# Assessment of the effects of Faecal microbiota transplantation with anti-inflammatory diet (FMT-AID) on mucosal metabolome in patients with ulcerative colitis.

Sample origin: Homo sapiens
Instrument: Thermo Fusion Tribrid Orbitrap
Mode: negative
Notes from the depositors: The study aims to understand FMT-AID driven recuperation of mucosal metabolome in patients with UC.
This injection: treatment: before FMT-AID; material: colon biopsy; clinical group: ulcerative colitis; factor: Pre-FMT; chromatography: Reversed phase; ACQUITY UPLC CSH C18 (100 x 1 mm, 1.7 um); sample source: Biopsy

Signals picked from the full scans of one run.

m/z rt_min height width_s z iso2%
486.294 7.57 1.1e4 14 - -
330.921 7.57 7.8e3 18 - -
314.209 7.59 6.6e4 16 1 -
224.057 7.59 6.5e4 9 - -
525.236 7.59 4.0e4 12 1 -
209.046 7.59 3.1e4 9 - -
247.119 7.59 2.9e4 9 - -
514.300 7.59 2.8e4 7 - -
429.142 7.59 1.4e4 11 - -
470.262 7.59 1.3e4 9 - -
415.256 7.59 1.3e4 14 - -
116.931 7.59 1.0e4 16 - -
222.950 7.59 9.7e3 30 - -
545.274 7.62 3.5e4 9 - -
513.304 7.62 3.5e4 9 - -
632.378 7.62 2.9e4 7 - -
545.294 7.62 2.3e4 7 - -
498.257 7.62 1.5e4 16 - -
454.267 7.62 1.2e4 11 - -
148.939 7.62 8.6e3 27 - -
260.902 7.62 6.9e3 9 - -
330.204 7.65 1.1e5 11 1 -
371.230 7.65 5.5e4 12 1 -
204.067 7.65 5.0e4 9 - -
357.215 7.65 3.2e4 20 - -
510.330 7.65 2.9e4 7 - -
74.930 7.65 2.6e4 7 - -
399.262 7.65 1.7e4 12 - -
655.331 7.65 1.3e4 20 - -
130.059 7.65 1.3e4 409 - -
417.214 7.65 1.0e4 7 - -
192.993 7.65 9.6e3 73 - -
168.981 7.65 7.3e3 16 - -
137.036 7.65 6.4e3 14 - -
452.923 7.65 6.2e3 7 - -
213.113 7.65 6.1e3 9 - -
781.347 7.68 1.0e5 7 2 -
283.119 7.68 5.3e4 16 - -
206.082 7.68 5.3e4 7 - -
91.013 7.68 4.2e4 18 - -
405.215 7.68 2.1e4 9 - -
431.230 7.68 1.7e4 12 - -
578.283 7.68 1.6e4 7 - -
538.288 7.68 1.3e4 9 - -
378.167 7.68 1.2e4 9 - -
498.294 7.68 9.7e3 18 - -
414.236 7.68 9.7e3 18 - -
601.321 7.68 6.7e3 9 - -
358.199 7.71 1.1e5 14 1 -
334.177 7.71 1.3e4 25 - -
642.348 7.71 1.2e4 7 - -
338.172 7.74 1.2e5 11 - -
247.082 7.74 1.1e5 9 1 -
710.352 7.74 6.0e4 9 - -
671.332 7.74 5.6e4 7 2 -
157.051 7.74 4.1e4 21 - -
674.353 7.74 4.1e4 7 - -
378.204 7.74 3.3e4 9 - -
555.315 7.74 1.4e4 12 - -
276.128 7.74 1.2e4 14 - -
565.744 7.74 1.1e4 7 - -
228.994 7.74 9.1e3 41 - -
380.181 7.74 8.7e3 9 - -
175.078 7.74 7.0e3 28 - -
611.341 7.74 6.1e3 11 - -
528.711 7.77 5.6e4 14 2 -
406.198 7.77 4.6e4 9 - -
344.219 7.77 3.9e4 14 - -
184.098 7.77 3.5e4 12 - -
284.079 7.77 2.3e4 11 - -
580.297 7.77 1.9e4 7 - -
391.199 7.77 1.9e4 16 - -
528.304 7.77 9.9e3 34 - -
394.196 7.77 9.6e3 9 - -
573.289 7.77 8.3e3 12 - -
73.029 7.77 6.7e3 21 - -
512.309 7.77 6.7e3 11 - -
702.332 7.80 9.2e4 7 - -
735.317 7.80 5.5e4 7 2 -
189.077 7.80 2.2e4 12 - -
570.278 7.80 2.2e4 7 - -
415.220 7.80 2.0e4 12 - -
432.175 7.80 1.7e4 7 - -
164.035 7.80 1.6e4 32 - -
516.268 7.80 1.4e4 34 - -
195.064 7.80 1.4e4 11 - -
217.108 7.80 1.3e4 7 - -
202.114 7.80 1.2e4 7 - -
455.251 7.80 9.9e3 21 - -
99.045 7.80 8.1e3 34 - -
302.034 7.83 4.5e4 7 - -
609.362 7.83 3.3e4 7 - -
742.363 7.83 3.2e4 9 - -
138.019 7.83 3.1e4 16 - -
332.066 7.83 2.6e4 7 - -
238.085 7.83 2.5e4 7 - -
625.320 7.83 2.4e4 7 - -
265.104 7.83 2.4e4 7 - -
338.083 7.83 2.4e4 7 - -
489.236 7.83 2.1e4 9 - -
287.086 7.83 1.9e4 9 - -
406.235 7.83 1.8e4 7 - -
514.288 7.83 1.7e4 16 - -
332.100 7.83 1.0e4 11 - -
387.225 7.86 4.4e4 7 - -
397.246 7.86 4.1e4 11 - -
472.241 7.86 2.5e4 7 - -
895.526 7.86 2.5e4 7 - -
427.256 7.86 2.3e4 16 - -
340.188 7.89 6.7e4 11 1 -
457.267 7.89 2.7e4 7 - -
91.014 7.89 2.6e4 11 - -
762.347 7.89 2.2e4 7 - -
506.283 7.89 2.2e4 7 - -
454.267 7.89 1.9e4 14 - -
654.347 7.89 1.8e4 7 - -
218.082 7.89 1.5e4 12 - -
374.211 7.89 1.5e4 12 - -
463.220 7.89 1.4e4 9 - -
505.265 7.89 1.2e4 12 - -
407.007 7.89 1.0e4 85 - -
342.240 7.92 9.0e4 23 1 -
782.490 7.92 4.1e4 7 - -
437.277 7.92 4.0e4 9 - -
910.490 7.92 2.9e4 7 1 -
376.224 7.92 2.9e4 11 - -
562.289 7.92 1.9e4 9 - -
411.261 7.92 1.7e4 9 - -
604.263 7.92 1.5e4 11 - -
136.892 7.92 1.4e4 91 - -
469.267 7.92 1.2e4 23 - -
247.119 7.92 1.0e4 7 - -
275.104 7.95 9.1e4 11 - -
557.331 7.95 4.7e4 7 1 -
671.345 7.95 3.9e4 7 - -
658.342 7.95 2.2e4 9 - -
542.283 7.95 1.6e4 11 - -
254.939 7.95 1.4e4 135 - -
132.049 7.95 1.3e4 146 - -
585.326 7.95 1.0e4 9 - -
657.311 7.95 9.4e3 9 - -
259.010 7.95 7.2e3 12 - -
722.330 7.98 6.5e4 7 - -
729.380 7.98 3.2e4 7 - -
413.277 7.98 2.7e4 11 - -
429.272 7.98 2.5e4 18 - -
783.390 7.98 2.4e4 7 - -
473.226 7.98 1.8e4 9 - -
274.112 7.98 1.5e4 7 - -
615.737 7.98 1.5e4 16 2 -
438.979 7.98 1.3e4 50 - -
366.051 7.98 1.2e4 7 - -
239.054 7.98 1.2e4 20 - -
297.036 7.98 1.2e4 114 - -
631.309 7.98 1.2e4 9 - -
399.262 7.98 1.1e4 12 - -
321.070 7.98 1.1e4 7 - -
597.305 7.98 9.8e3 7 - -
225.017 7.98 8.2e3 21 - -
304.080 8.01 6.4e4 11 - -
127.076 8.01 5.2e4 16 - -
91.013 8.01 4.0e4 14 - -
439.293 8.01 3.0e4 11 - -
826.913 8.01 2.6e4 7 2 -
336.018 8.01 2.4e4 7 - -
461.241 8.01 1.2e4 16 - -
175.098 8.01 1.1e4 30 - -
299.089 8.01 1.1e4 7 - -
504.283 8.01 1.1e4 11 - -
181.014 8.01 8.8e3 52 - -
439.199 8.01 8.0e3 9 - -
641.352 8.01 6.6e3 7 - -
166.999 8.04 2.6e4 180 - -
243.033 8.04 2.5e4 85 - -
269.103 8.04 2.3e4 12 - -
258.098 8.04 2.1e4 9 - -
717.300 8.04 1.2e4 7 - -
519.246 8.04 9.9e3 9 - -
214.109 8.04 7.7e3 11 - -
227.093 8.07 5.3e4 11 - -
356.256 8.07 4.9e4 14 1 -
477.272 8.07 4.5e4 9 - -
134.895 8.07 4.0e4 192 - -
471.283 8.07 3.6e4 9 - -
168.030 8.07 2.1e4 21 - -
548.273 8.07 1.8e4 9 - -
769.375 8.07 1.7e4 9 - -
197.082 8.07 1.3e4 12 - -
200.986 8.07 9.7e3 80 - -
528.210 8.07 8.8e3 7 - -
787.458 8.10 4.4e4 7 - -
385.162 8.10 3.6e4 7 - -
217.108 8.10 2.8e4 9 - -
431.230 8.10 1.2e4 14 - -
237.077 8.10 1.2e4 12 - -
468.247 8.13 9.5e4 9 1 -
317.114 8.13 3.4e4 14 - -
180.016 8.13 2.1e4 123 - -
485.298 8.13 2.1e4 11 - -
691.259 8.13 1.4e4 18 - -
